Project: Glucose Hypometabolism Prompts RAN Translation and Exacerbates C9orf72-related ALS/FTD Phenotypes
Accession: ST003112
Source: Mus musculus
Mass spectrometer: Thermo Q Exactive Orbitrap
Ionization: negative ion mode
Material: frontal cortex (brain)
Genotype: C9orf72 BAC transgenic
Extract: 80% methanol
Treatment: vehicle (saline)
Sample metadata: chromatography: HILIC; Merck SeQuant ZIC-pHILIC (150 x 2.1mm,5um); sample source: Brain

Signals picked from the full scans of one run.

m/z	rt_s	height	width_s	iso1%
229.144	149	2.6e4	22	-
351.218	150	3.3e4	16	29
217.144	150	1.9e4	14	-
158.127	153	4.6e4	18	-
144.045	153	3.3e4	12	-
119.039	153	3.3e4	83	-
119.031	153	2.7e4	31	-
199.134	153	2.4e4	58	-
321.044	153	2.2e4	13	-
119.031	153	1.9e4	12	-
173.118	154	9.3e4	10	-
148.061	154	2.0e4	9	-
128.031	154	1.8e4	12	-
119.001	154	1.7e4	14	-
135.031	155	4.3e4	142	-
511.350	155	1.4e4	16	-
105.960	155	1.3e4	7	-
199.850	155	1.3e4	57	-
125.900	157	2.4e4	5	-
141.023	157	1.5e4	68	-
155.108	158	1.6e4	18	-
329.190	159	3.5e4	14	-
201.113	160	3.7e4	17	-
125.900	160	2.3e4	12	-
141.012	160	1.5e4	45	-
177.092	162	2.4e4	14	-
122.061	164	2.1e4	17	-
187.007	167	3.2e4	7	-
112.015	167	2.0e4	51	-
239.033	168	7.3e4	8	-
213.026	168	4.6e4	12	-
277.123	168	3.9e4	12	-
339.927	168	1.6e4	65	-
125.900	170	2.9e4	15	-
198.954	171	2.1e4	147	-
285.182	172	1.1e5	8	16
225.161	172	3.5e4	11	-
277.155	172	2.8e4	8	-
163.076	172	2.4e4	9	-
303.138	174	4.0e4	5	-
353.233	174	3.8e4	8	-
185.118	174	3.7e4	30	-
168.103	174	1.9e4	5	-
242.176	175	1.9e5	5	13
171.103	175	1.8e5	11	10
129.092	175	7.5e4	12	-
159.102	175	7.1e4	16	-
144.992	175	3.7e4	5	-
276.931	175	3.0e4	62	-
189.113	175	2.8e4	8	-
201.149	175	1.8e4	5	-
127.998	175	1.4e4	73	-
321.095	176	8.8e4	7	-
241.073	176	4.9e4	15	-
514.284	176	3.0e4	11	-
213.113	176	2.0e4	11	-
119.069	176	1.7e4	17	-
183.102	176	1.4e4	22	-
145.087	178	8.8e4	8	-
369.228	178	2.7e4	13	-
188.039	178	1.8e4	7	-
175.097	178	1.4e4	18	-
114.936	179	7.7e4	12	-
228.160	179	2.4e4	9	-
119.001	179	1.7e4	32	-
128.030	180	2.1e4	20	-
141.011	180	1.7e4	132	-
227.092	180	1.3e4	79	-
185.028	183	5.3e4	17	-
286.974	183	2.3e4	50	-
91.030	183	1.3e4	22	-
199.061	184	3.4e4	21	-
207.012	187	6.2e4	17	10
125.900	187	2.5e4	14	-
158.989	187	1.4e4	136	-
113.016	188	1.0e5	9	-
422.927	188	2.5e4	62	-
362.960	188	1.6e4	55	-
262.955	188	1.5e4	51	-
114.990	189	1.5e5	4	-
194.906	189	9.4e4	104	-
204.970	191	5.4e4	212	-
280.957	191	3.0e4	60	-
157.994	191	1.4e4	60	-
127.004	192	5.4e4	70	-
119.039	192	3.7e4	15	-
117.929	192	2.2e4	14	-
220.944	192	2.2e4	55	-
195.906	192	2.0e4	27	-
152.996	192	1.5e4	51	-
216.033	192	1.4e4	10	-
211.010	193	6.6e4	15	-
356.103	195	3.6e4	18	-
195.992	195	1.9e4	15	-
112.979	196	2.0e5	13	-
119.069	196	2.0e4	19	-
116.928	197	1.6e5	69	-
112.976	197	1.3e5	9	-
118.041	197	2.4e4	21	-
134.895	198	9.5e4	46	-
